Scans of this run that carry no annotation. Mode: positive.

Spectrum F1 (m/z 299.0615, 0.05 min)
73.0473 <192>;
231.1461 <151>;
268.9956 <306>;
285.0298 <713>;
285.8389 <164>;
299.0617 <999>

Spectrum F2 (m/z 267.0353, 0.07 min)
67.0620 <81>;
73.0474 <999>;
91.0577 <915>;
221.0162 <309>;
229.0007 <320>;
252.9826 <343>;
265.0185 <241>;
267.0321 <230>

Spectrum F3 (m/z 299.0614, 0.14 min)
73.0475 <200>;
83.9137 <156>;
91.0576 <252>;
220.2317 <547>;
243.9426 <162>;
268.9975 <373>;
285.0278 <887>;
299.0610 <999>

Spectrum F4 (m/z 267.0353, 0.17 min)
73.0474 <999>;
91.0577 <987>;
110.9985 <87>;
121.9986 <83>;
221.0280 <194>;
225.0428 <118>;
227.0217 <87>;
229.0021 <446>;
247.0126 <101>;
251.0045 <110>;
252.9839 <339>;
265.0185 <165>;
267.0327 <213>

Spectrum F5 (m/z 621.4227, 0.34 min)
74.0970 <999>;
147.1856 <92>;
183.1622 <499>;
185.1598 <126>

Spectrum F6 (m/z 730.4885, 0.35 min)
74.0970 <999>;
147.1857 <158>;
183.1621 <907>;
185.1588 <167>;
219.1373 <105>;
292.2289 <58>

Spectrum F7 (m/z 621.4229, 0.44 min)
74.0970 <999>;
147.1857 <123>;
183.1622 <542>;
185.1594 <128>;
303.3280 <87>

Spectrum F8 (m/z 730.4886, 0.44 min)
74.0970 <862>;
111.8928 <41>;
147.1858 <161>;
183.1620 <999>;
185.1592 <160>;
273.0228 <41>;
292.2260 <51>;
403.2904 <42>

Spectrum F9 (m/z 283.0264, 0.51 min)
186.0616 <44>;
187.0621 <61>;
190.9885 <137>;
200.9727 <81>;
218.9837 <999>;
219.9846 <215>;
232.0149 <158>;
259.9644 <45>;
260.0105 <126>

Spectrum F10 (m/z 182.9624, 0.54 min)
98.9781 <69>;
116.9885 <184>;
134.9989 <543>;
144.9832 <124>;
153.0094 <335>;
162.9937 <999>;
172.9780 <96>

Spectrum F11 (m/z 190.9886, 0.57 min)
68.9828 <121>;
82.0143 <96>;
86.9932 <156>;
100.0247 <222>;
105.0036 <159>;
110.0090 <140>;
118.0351 <90>;
128.0193 <999>;
129.0205 <154>;
130.0165 <70>;
146.0298 <281>;
147.0310 <41>;
162.9936 <43>;
173.9768 <59>;
176.9801 <87>;
185.9854 <215>;
190.9886 <289>

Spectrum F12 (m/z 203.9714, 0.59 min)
68.9826 <115>;
82.0143 <49>;
86.9930 <169>;
100.0245 <128>;
101.0262 <46>;
105.0032 <126>;
118.0348 <59>;
128.0194 <537>;
146.0294 <114>;
164.1679 <44>;
180.9599 <999>;
198.9262 <309>;
198.9697 <119>;
198.9914 <41>

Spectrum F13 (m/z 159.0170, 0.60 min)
58.9540 <93>;
99.9803 <164>;
117.9907 <714>;
136.0010 <999>;
154.0116 <159>;
159.0167 <50>

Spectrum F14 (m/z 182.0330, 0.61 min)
58.9541 <120>;
99.9803 <220>;
117.9907 <889>;
136.0010 <999>;
141.0070 <66>;
159.0171 <107>

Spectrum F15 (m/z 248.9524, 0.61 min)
68.9827 <59>;
80.9484 <177>;
82.9453 <79>;
86.9930 <44>;
96.9222 <380>;
105.0034 <54>;
110.0090 <120>;
112.0065 <51>;
128.0194 <554>;
129.0204 <42>;
130.0165 <270>;
146.0302 <141>;
148.0272 <71>;
184.9101 <62>;
202.9205 <999>;
220.9310 <711>;
221.0107 <60>;
225.9365 <391>;
238.9419 <81>;
243.9475 <194>

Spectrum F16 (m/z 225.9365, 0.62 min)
68.9828 <73>;
70.9803 <47>;
82.0141 <49>;
86.9930 <92>;
100.0245 <61>;
102.0222 <44>;
107.0011 <43>;
110.0090 <81>;
112.0065 <42>;
128.0192 <587>;
130.0166 <382>;
146.0296 <188>;
148.0270 <90>;
161.9403 <58>;
179.9508 <96>;
184.9104 <43>;
192.9860 <70>;
202.9203 <999>;
220.9310 <780>;
220.9806 <176>;
225.9364 <250>

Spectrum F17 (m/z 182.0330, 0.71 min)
58.9540 <131>;
99.9802 <240>;
117.9907 <844>;
136.0010 <999>;
141.0065 <49>;
159.0169 <115>

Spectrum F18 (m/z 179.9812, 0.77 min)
82.0143 <295>;
100.0247 <999>;
118.0351 <496>;
174.9754 <58>;
179.9810 <281>

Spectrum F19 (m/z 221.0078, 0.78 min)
73.0474 <73>;
80.9484 <98>;
82.0143 <196>;
91.0578 <127>;
100.0248 <461>;
118.0349 <235>;
136.0455 <63>;
179.9811 <530>;
197.9710 <49>;
197.9917 <999>;
216.0016 <54>

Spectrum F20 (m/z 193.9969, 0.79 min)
72.9376 <72>;
74.0967 <85>;
82.0143 <317>;
91.0241 <59>;
96.9953 <95>;
100.0247 <999>;
113.9640 <202>;
118.0351 <457>;
131.9746 <151>;
163.9862 <55>;
170.9804 <43>;
176.1103 <44>;
179.9812 <439>;
181.9961 <64>;
188.9914 <133>

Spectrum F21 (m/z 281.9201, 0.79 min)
64.0164 <999>;
80.9482 <91>;
120.1519 <49>;
159.8422 <47>;
164.9205 <58>;
201.9291 <81>;
276.8985 <68>

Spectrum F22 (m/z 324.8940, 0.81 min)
58.0655 <322>;
60.0563 <300>;
80.9482 <498>;
85.0288 <319>;
87.0445 <335>;
96.0447 <294>;
98.0607 <327>;
110.0600 <416>;
122.0709 <591>;
130.0862 <579>;
131.0892 <416>;
146.0796 <316>;
164.9209 <372>;
216.9534 <409>;
219.2526 <892>;
219.2788 <788>;
221.9306 <473>;
228.9242 <364>;
244.9468 <420>;
293.1420 <516>;
295.1375 <504>;
303.3168 <390>;
307.1279 <999>;
307.1648 <391>

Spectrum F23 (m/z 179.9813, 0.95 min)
82.0143 <329>;
100.0247 <999>;
118.0351 <561>;
134.0963 <117>;
162.0912 <495>;
179.9811 <320>

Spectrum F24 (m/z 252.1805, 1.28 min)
57.0707 <100>;
74.0970 <999>;
178.0861 <63>;
206.1177 <50>;
234.1125 <784>;
234.1497 <51>

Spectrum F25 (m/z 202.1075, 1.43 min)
60.0449 <121>;
70.0291 <76>;
71.0498 <75>;
74.0604 <47>;
75.0448 <191>;
82.0656 <87>;
83.0498 <236>;
84.0449 <249>;
85.0288 <54>;
86.0602 <83>;
87.0441 <48>;
96.0445 <60>;
97.0649 <61>;
98.0604 <999>;
99.0445 <297>;
100.0242 <63>;
100.0757 <155>;
101.0599 <47>;
110.0604 <263>;
111.0441 <174>;
112.0760 <49>;
124.0758 <230>;
125.0597 <159>;
126.0554 <197>;
128.0707 <178>;
140.0707 <867>;
142.0864 <452>;
143.0698 <96>;
152.0702 <65>;
156.1381 <130>;
156.9760 <72>;
160.0968 <75>;
170.0810 <136>;
178.9566 <63>;
184.0958 <141>;
202.1062 <504>

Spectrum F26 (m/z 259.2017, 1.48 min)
55.0550 <76>;
83.0496 <75>;
93.0704 <44>;
96.0811 <79>;
97.0652 <58>;
100.0760 <68>;
100.1125 <101>;
101.0602 <61>;
110.0603 <56>;
111.0444 <137>;
114.0917 <501>;
114.1279 <999>;
128.0708 <157>;
131.1544 <136>;
157.0663 <40>;
157.1010 <40>;
185.0592 <47>;
185.0959 <63>;
212.1288 <72>;
213.0910 <60>;
213.1282 <46>;
214.1434 <63>;
222.0787 <103>;
224.1287 <50>;
241.1899 <50>;
242.1390 <66>;
259.2050 <744>

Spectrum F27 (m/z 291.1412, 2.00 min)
131.0862 <42>;
139.0756 <46>;
145.1013 <45>;
159.0807 <47>;
171.0806 <50>;
173.0953 <41>;
175.0751 <56>;
185.0962 <48>;
199.0748 <59>;
203.0701 <43>;
217.0850 <42>;
219.1961 <125>;
227.1051 <42>;
229.1326 <42>;
245.0838 <42>;
245.1262 <86>;
246.1117 <72>;
247.1431 <59>;
259.1150 <999>;
263.1399 <48>;
273.0859 <67>;
273.1231 <156>;
273.1585 <43>;
274.1073 <55>

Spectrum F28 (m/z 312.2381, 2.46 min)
57.0706 <90>;
74.0970 <999>;
205.1224 <180>;
248.0918 <49>;
266.1026 <44>;
294.0966 <51>

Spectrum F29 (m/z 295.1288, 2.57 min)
74.0970 <206>;
107.0857 <165>;
119.0857 <187>;
124.0754 <154>;
131.0855 <216>;
133.1012 <176>;
135.0804 <165>;
138.0914 <191>;
143.0853 <155>;
145.0647 <179>;
147.0806 <207>;
149.0962 <151>;
159.0804 <239>;
161.0595 <151>;
161.0957 <267>;
163.0756 <163>;
175.0751 <271>;
175.1115 <172>;
177.0901 <150>;
185.0949 <173>;
189.0903 <296>;
203.0699 <178>;
203.1061 <165>;
204.1024 <168>;
205.0854 <181>;
213.0907 <141>;
221.2469 <204>;
231.1023 <217>;
232.0971 <166>;
249.1180 <302>;
250.1064 <170>;
263.1385 <154>;
277.1161 <465>;
277.1535 <206>;
278.1014 <143>;
295.1278 <999>

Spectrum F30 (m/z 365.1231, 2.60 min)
69.0341 <283>;
74.0970 <599>;
109.0652 <236>;
145.1016 <260>;
149.0594 <269>;
157.1009 <349>;
159.0806 <308>;
171.0805 <322>;
173.0961 <365>;
175.0750 <301>;
183.0810 <237>;
183.1175 <264>;
185.0963 <408>;
187.0746 <263>;
187.1118 <253>;
189.0911 <295>;
199.0753 <239>;
201.0914 <322>;
203.0705 <247>;
213.0907 <485>;
215.1058 <310>;
217.0854 <356>;
227.1062 <394>;
229.0855 <287>;
231.1003 <254>;
255.1019 <378>;
257.1180 <281>;
259.0977 <386>;
273.0763 <245>;
273.1140 <464>;
301.1088 <637>;
307.1626 <252>;
319.1223 <688>;
347.1195 <681>;
347.1619 <508>;
365.1270 <999>

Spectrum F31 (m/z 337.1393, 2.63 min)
74.0969 <215>;
107.0855 <187>;
124.0756 <191>;
131.0854 <173>;
136.0750 <163>;
143.0855 <197>;
145.1012 <210>;
159.0800 <227>;
161.0595 <180>;
161.0957 <186>;
173.0958 <225>;
175.0747 <209>;
185.0962 <238>;
187.1110 <219>;
189.0908 <230>;
199.1116 <170>;
201.0909 <231>;
203.0700 <256>;
203.1063 <224>;
213.0891 <260>;
217.0852 <240>;
227.1066 <179>;
231.0997 <292>;
245.0815 <186>;
245.1185 <176>;
255.1016 <183>;
259.1032 <173>;
273.1168 <326>;
274.1060 <206>;
277.1161 <261>;
291.0903 <175>;
291.1317 <356>;
305.1123 <211>;
319.0846 <172>;
319.1261 <536>;
337.1369 <999>

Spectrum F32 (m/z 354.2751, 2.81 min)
55.0549 <45>;
57.0704 <58>;
67.0546 <70>;
74.0970 <739>;
83.0858 <52>;
93.0699 <46>;
95.0489 <41>;
100.1125 <999>;
110.0968 <123>;
111.0440 <50>;
111.0807 <142>;
117.1385 <64>;
128.1077 <111>;
209.1650 <274>;
210.1489 <329>;
227.1750 <166>;
238.1437 <440>;
244.0992 <65>;
262.1089 <56>;
276.0883 <41>;
290.1032 <86>;
308.1104 <101>;
308.1484 <41>;
308.9001 <51>;
318.0956 <65>;
318.1337 <50>;
336.1051 <143>;
336.2626 <128>;
354.2734 <858>

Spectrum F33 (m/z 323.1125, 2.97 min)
74.0968 <437>;
83.0494 <410>;
114.0549 <457>;
119.0855 <526>;
124.0755 <450>;
131.0853 <479>;
143.0849 <473>;
145.1008 <546>;
147.0803 <490>;
157.1006 <477>;
159.0801 <609>;
159.1167 <559>;
161.0963 <733>;
163.0751 <412>;
171.0799 <362>;
173.0962 <686>;
175.0748 <424>;
185.0959 <421>;
187.1118 <528>;
189.0895 <677>;
196.1326 <505>;
199.0759 <596>;
199.1113 <400>;
201.0906 <384>;
203.0694 <467>;
203.1062 <504>;
213.0896 <592>;
215.1070 <629>;
217.0850 <800>;
231.1000 <767>;
259.0972 <797>;
263.0980 <458>;
277.1109 <804>;
291.1316 <374>;
305.1112 <999>;
305.1495 <639>

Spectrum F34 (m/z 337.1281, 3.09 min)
134.0965 <560>;
143.0856 <496>;
145.1014 <526>;
147.0808 <569>;
157.1018 <770>;
159.0807 <718>;
159.1167 <479>;
161.0965 <475>;
163.0753 <436>;
171.1166 <542>;
173.0962 <657>;
175.0758 <506>;
175.1120 <486>;
185.0966 <698>;
187.0751 <520>;
187.1113 <544>;
189.0909 <528>;
199.1115 <541>;
201.0912 <633>;
203.0705 <427>;
203.1056 <815>;
213.0910 <605>;
215.1072 <520>;
217.0864 <632>;
227.1070 <667>;
229.1225 <500>;
231.1025 <716>;
245.0811 <518>;
245.1176 <788>;
255.1016 <449>;
273.0760 <465>;
273.1134 <805>;
277.1134 <500>;
291.1268 <736>;
301.1097 <542>;
319.1239 <999>

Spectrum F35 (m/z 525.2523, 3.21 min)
51.9151 <24>;
51.9221 <23>;
74.0970 <125>;
147.0803 <22>;
211.1427 <22>;
246.2778 <21>;
430.6935 <24>;
467.2464 <402>;
525.2520 <999>

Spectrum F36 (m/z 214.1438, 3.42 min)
53.0392 <76>;
69.0705 <344>;
86.0970 <999>;
87.0810 <102>;
95.0497 <144>;
100.0761 <122>;
104.1074 <68>;
105.0451 <78>;
111.0444 <186>;
112.0762 <96>;
122.0594 <53>;
128.0707 <164>;
140.0706 <152>;
141.0005 <355>;
149.9404 <118>;
158.0270 <145>;
168.1384 <359>;
186.0576 <49>;
186.1489 <466>;
196.1332 <504>;
214.1419 <522>

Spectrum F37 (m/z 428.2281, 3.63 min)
57.0706 <114>;
74.0970 <999>

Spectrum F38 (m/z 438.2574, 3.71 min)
74.0970 <53>;
278.1839 <103>;
377.2042 <245>;
406.2309 <999>;
438.2572 <400>

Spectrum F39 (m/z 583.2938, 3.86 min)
51.9761 <55>;
59.0464 <44>;
74.0969 <117>;
113.1278 <44>;
118.9773 <49>;
179.1962 <50>;
204.9608 <56>;
219.0447 <255>;
303.3287 <51>;
481.3301 <48>;
525.2910 <350>;
583.2951 <999>

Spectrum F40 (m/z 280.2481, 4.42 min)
57.0706 <94>;
74.0970 <999>;
124.0759 <49>;
189.1150 <72>;
190.1225 <99>;
206.1180 <42>;
220.0983 <49>;
234.1129 <241>;
262.1433 <49>

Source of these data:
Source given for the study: environmental samples
MS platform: Q Exactive
Preparation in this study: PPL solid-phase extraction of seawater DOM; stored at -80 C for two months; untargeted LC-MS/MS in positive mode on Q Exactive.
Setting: shipboard incubation experiment
Method: LC-MS/MS positive mode, Q Exactive
Material: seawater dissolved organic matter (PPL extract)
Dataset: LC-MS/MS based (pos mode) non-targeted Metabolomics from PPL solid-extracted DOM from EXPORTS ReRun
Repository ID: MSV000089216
